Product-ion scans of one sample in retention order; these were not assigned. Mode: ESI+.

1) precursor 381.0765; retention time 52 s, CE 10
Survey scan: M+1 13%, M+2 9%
strong (>30%): 381.0747
weak (<5%): 152.9625 284.3256 331.8653 201.8188 219.0305 250.7771 180.2277 379.3529 339.1373 219.0466 277.2718 364.0854 56.0638 128.1204 276.3452 86.9018 193.9529 253.2188 266.8482 298.7679

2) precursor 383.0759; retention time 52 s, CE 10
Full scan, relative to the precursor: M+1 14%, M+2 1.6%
strong (>30%): 383.0753
medium (5-30%): 324.9491 236.9189 320.0744 330.7618
weak (<5%): 70.0827 367.3619 68.0190

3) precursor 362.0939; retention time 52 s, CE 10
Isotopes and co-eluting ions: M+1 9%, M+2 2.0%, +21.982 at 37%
strong (>30%): 203.0511 185.0401
medium (5-30%): 191.0368 200.0438 243.0186 161.0270 263.0574
weak (<5%): 272.0650 233.0064 145.0287 321.0528 281.0663 143.0194 155.0270 110.9757 308.2336 60.9964 256.8015 182.9970 230.7819 136.9332 213.0051

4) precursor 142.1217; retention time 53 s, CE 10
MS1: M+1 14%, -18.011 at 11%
strong (>30%): 142.1200 124.1114 96.0780 70.8871

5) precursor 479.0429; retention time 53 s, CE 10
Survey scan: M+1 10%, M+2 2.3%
strong (>30%): 479.0440 136.9303 196.9510 298.9769
medium (5-30%): 316.9872 280.9785 178.9305 110.9734 465.3342 256.9738 419.7476 213.0046 232.9553 244.9475 282.1151

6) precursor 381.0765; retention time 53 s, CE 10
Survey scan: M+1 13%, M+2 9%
strong (>30%): 381.0759
weak (<5%): 331.6976 298.7079 260.9443 276.8796 348.0182 250.8699 278.8505 221.0224 345.1683 358.8924 208.8362

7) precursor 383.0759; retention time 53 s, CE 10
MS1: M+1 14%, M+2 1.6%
strong (>30%): 383.0763
medium (5-30%): 220.0280 259.9891 271.8443 339.0190 139.0009 323.1807

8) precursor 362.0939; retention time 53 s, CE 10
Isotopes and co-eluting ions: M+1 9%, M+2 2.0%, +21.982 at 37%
strong (>30%): 203.0509 185.0404
medium (5-30%): 261.0298
weak (<5%): 281.0686 177.9166 321.9109 97.0269 173.0265 279.0329 126.0533 242.8008 191.0393 204.0515 134.9677 165.9734 254.9163

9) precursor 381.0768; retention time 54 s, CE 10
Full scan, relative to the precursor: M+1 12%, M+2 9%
strong (>30%): 381.0771
medium (5-30%): 201.0151
weak (<5%): 267.9211 358.9295 249.8728 253.9594 161.0063 203.0204 151.8415 267.8344 219.0203 364.2976 214.2643 173.8583 74.9379 346.1518

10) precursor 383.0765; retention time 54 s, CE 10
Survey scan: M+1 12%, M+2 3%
strong (>30%): 383.0789 348.1665 267.8537 336.3459 327.8422
medium (5-30%): 220.0215 262.7785 53.0663 79.8997 376.1138

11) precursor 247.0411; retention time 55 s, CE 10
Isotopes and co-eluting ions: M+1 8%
strong (>30%): 247.0415 134.8931 132.9023 154.8726 157.1619 169.9030

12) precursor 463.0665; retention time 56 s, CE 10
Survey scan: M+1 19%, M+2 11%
strong (>30%): 240.9964 182.9650 298.2029 305.8040 364.7392 424.8295 222.7730
medium (5-30%): 438.3234

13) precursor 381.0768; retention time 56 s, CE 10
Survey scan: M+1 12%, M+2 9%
strong (>30%): 328.0489 177.2039 180.8693 304.7980 356.2512

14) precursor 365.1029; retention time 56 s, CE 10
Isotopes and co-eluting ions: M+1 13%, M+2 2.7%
strong (>30%): 365.1007 203.0489
medium (5-30%): 231.8629 309.7513 236.7564 254.8617 137.1597 139.0332 350.7758

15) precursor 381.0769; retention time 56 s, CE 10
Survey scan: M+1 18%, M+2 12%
strong (>30%): 249.8700
medium (5-30%): 282.9344 72.0417 237.7343 326.0644 330.2845 85.8744 220.9659

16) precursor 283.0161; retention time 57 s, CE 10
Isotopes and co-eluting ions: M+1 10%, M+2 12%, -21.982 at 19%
strong (>30%): 224.2435 81.4234 73.2656 106.8116 77.7926 91.2982 91.5235 95.6840 120.1082 125.8884 52.5216 65.5302 86.3448 123.3102 128.7330 244.4415

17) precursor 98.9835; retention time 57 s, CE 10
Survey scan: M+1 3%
strong (>30%): 98.9831 70.9381 94.2510

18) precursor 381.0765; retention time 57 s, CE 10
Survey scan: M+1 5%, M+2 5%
strong (>30%): 381.0740 307.8135 239.8083 131.0146
medium (5-30%): 348.9018 310.7789 174.1321 236.8403 341.1759

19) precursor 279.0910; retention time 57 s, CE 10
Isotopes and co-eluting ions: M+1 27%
strong (>30%): 279.0896 201.0447 201.0389
medium (5-30%): 151.9149 236.9117 262.0776 201.0580 195.1606 116.9079 143.0115 198.0509 237.8146 254.0708 255.9187

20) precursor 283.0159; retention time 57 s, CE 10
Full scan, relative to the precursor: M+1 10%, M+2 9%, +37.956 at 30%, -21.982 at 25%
strong (>30%): 222.8934 115.1203 167.0276 57.9301 76.0497

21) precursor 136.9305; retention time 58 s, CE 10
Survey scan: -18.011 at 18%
strong (>30%): 80.8938 98.8714 104.1407 119.9062

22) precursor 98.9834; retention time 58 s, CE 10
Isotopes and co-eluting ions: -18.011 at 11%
strong (>30%): 56.5827 64.1062

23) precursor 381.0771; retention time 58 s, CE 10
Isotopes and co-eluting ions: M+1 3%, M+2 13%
strong (>30%): 213.8488 224.8323 201.0139 311.6793 326.1164 195.9211 62.0284 358.8787 381.0762

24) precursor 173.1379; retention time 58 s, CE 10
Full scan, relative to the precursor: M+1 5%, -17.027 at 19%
strong (>30%): 90.9036 133.9309 134.9241 131.9289

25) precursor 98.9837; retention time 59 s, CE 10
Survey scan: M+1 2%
strong (>30%): 88.7675 55.9003 60.1047 74.6969

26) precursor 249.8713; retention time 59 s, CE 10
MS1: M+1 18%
strong (>30%): 97.0252 91.0433 111.0886 72.0175 183.1716 101.9523

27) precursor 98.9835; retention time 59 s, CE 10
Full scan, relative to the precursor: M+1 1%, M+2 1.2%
strong (>30%): 65.9255 80.0646 62.5304 79.4927

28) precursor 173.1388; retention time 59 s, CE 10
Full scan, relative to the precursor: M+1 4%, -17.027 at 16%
strong (>30%): 90.9010 113.1046 158.9488 78.0788 165.8893

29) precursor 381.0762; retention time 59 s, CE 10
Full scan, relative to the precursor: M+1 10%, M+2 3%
strong (>30%): 170.6255 171.8594 301.4839 116.8012 87.4388 339.1703 84.7544 105.6696 106.5486 153.6349 175.6900 205.6445 357.0724

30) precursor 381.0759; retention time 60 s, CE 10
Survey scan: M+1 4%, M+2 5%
strong (>30%): 195.9210 152.9017 334.8835 301.9553 296.7857

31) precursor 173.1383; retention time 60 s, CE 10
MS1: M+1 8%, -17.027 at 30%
strong (>30%): 131.9306 133.9284 80.5224

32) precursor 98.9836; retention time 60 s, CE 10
strong (>30%): 71.7175 62.1006 80.0254 98.9845

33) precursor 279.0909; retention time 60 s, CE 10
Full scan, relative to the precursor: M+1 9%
strong (>30%): 201.0430 279.0915 173.0517
medium (5-30%): 195.9155 158.8027 180.9045 97.8575 170.8211 202.0488 260.0843 265.0212 76.0068 105.1154 185.0685

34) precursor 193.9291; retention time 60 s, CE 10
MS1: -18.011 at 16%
strong (>30%): 68.7941 73.7474 108.1347 66.1254 73.1945 166.0974

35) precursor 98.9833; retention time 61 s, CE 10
strong (>30%): 69.0986 75.8107 73.4995

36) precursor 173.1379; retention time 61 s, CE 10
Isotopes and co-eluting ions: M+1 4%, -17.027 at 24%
strong (>30%): 133.9271 131.9291 75.1673 121.9746 159.3154

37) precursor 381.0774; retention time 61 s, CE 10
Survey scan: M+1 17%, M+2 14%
strong (>30%): 223.9131 248.9023 316.9545 152.9043 373.6935 344.9033 325.9214 346.9938 222.9545 145.1659 348.8242 117.1510 234.1879 301.7721 349.2482 101.8960 373.1508

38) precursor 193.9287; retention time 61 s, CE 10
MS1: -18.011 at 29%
strong (>30%): 80.9712 134.8929 107.0448 136.9377 152.8990 52.0344 77.0159

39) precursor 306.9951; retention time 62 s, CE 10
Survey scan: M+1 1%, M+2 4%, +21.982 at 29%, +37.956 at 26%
strong (>30%): 134.8928 128.9861 110.9729 154.9652
medium (5-30%): 214.9488 83.0708 117.0777 125.1138

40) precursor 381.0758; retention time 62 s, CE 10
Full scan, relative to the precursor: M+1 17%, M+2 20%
strong (>30%): 250.8727 152.8996
medium (5-30%): 159.1196 220.9166 169.9014 348.8080 129.9833 135.9377 289.2608

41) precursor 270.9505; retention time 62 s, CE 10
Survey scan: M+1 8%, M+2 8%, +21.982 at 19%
strong (>30%): 230.8889 212.8889 126.9711 119.1166 152.9023 232.8696 251.0446

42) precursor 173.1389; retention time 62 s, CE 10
strong (>30%): 55.8774

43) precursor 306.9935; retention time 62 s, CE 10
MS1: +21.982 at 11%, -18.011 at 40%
strong (>30%): 218.9089 128.9836 172.9725 306.9956 176.9660 126.9681 146.9827 154.8022 253.0582 288.9839

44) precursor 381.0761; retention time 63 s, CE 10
strong (>30%): 196.9279 200.9711 278.8703 252.8255 319.8595 222.9879 75.9325 295.8446

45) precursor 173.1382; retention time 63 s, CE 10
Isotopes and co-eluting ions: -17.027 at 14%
strong (>30%): 114.1037 149.5851 53.1268 84.5530 64.9380 106.0563 101.5347 124.8227 63.7969 52.6310 60.3702

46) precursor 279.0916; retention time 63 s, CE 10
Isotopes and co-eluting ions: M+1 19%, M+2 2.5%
strong (>30%): 279.0897
medium (5-30%): 202.0510 173.0479 201.0440 154.0770 183.0323 170.0271 172.1823 202.9052 223.8463 80.0082 118.9970 165.8890

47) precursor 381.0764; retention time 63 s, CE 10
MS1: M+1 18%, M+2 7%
strong (>30%): 153.9110 241.9252 90.8790 165.9746 78.0283 293.2805 235.2523 229.9600

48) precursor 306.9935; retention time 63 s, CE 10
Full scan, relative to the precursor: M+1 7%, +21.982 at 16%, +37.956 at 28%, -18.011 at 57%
strong (>30%): 172.9772 110.9754 225.7775 254.1105 131.1232 148.8963 168.8463

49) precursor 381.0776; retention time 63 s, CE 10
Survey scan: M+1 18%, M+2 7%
strong (>30%): 285.1700 310.9063 60.9500 75.9555 78.9266 223.0537 80.9175 241.9247

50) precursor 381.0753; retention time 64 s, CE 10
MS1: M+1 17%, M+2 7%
strong (>30%): 108.0373 381.0804 152.9044 195.9185 381.0719 375.1438 236.9922 375.1183 137.9169 280.0396

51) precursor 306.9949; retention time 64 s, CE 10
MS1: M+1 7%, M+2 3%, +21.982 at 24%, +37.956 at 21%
strong (>30%): 154.9647 248.0032 66.9851 306.9908 174.8842
medium (5-30%): 116.1181 187.9505 253.9798 188.1958 282.2841

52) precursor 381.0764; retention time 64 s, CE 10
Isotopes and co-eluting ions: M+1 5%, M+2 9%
strong (>30%): 178.8457 218.0398 264.7182 246.8267 273.3057 363.2812 197.2300 246.8649

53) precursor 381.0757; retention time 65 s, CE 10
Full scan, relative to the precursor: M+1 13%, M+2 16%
strong (>30%): 218.8191 102.1301 224.0890 381.0781 159.1169 68.0013 79.9610

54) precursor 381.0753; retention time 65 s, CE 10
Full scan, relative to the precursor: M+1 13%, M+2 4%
strong (>30%): 381.0719 220.8144 364.9953 121.9842 128.8818 244.9902 124.8843 106.9833 140.9180 345.8267

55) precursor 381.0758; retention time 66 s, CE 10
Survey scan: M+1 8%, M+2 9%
strong (>30%): 280.0950 359.9814 252.8253 256.8636
medium (5-30%): 81.0689 277.0213 65.9734 180.9622 281.2277

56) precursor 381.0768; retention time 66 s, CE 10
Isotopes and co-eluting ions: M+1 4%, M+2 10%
strong (>30%): 361.2002 207.9386 285.7834 300.7821 235.9707 191.0215 237.8701 71.0527 318.7233

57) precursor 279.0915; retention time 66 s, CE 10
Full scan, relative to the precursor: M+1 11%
strong (>30%): 201.0434 279.0876 202.0498
medium (5-30%): 249.0419 219.0542 220.8715 68.0306 90.1131 145.1012 97.9745 239.2615 57.9131 90.1000

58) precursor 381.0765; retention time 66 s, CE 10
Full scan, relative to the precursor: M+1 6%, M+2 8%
strong (>30%): 224.8372 346.0866 200.9456 343.7326 168.1916 78.9169 160.0141 320.3093

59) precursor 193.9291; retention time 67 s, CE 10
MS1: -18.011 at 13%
strong (>30%): 134.8919 78.8411 170.9117 86.8581 55.1504 74.7980

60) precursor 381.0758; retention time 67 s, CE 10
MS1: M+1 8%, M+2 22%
strong (>30%): 323.7939 114.9685 158.9955 381.0755 280.9029 377.3228 122.0069 132.9287

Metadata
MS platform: Waters SYNAPT G2-S
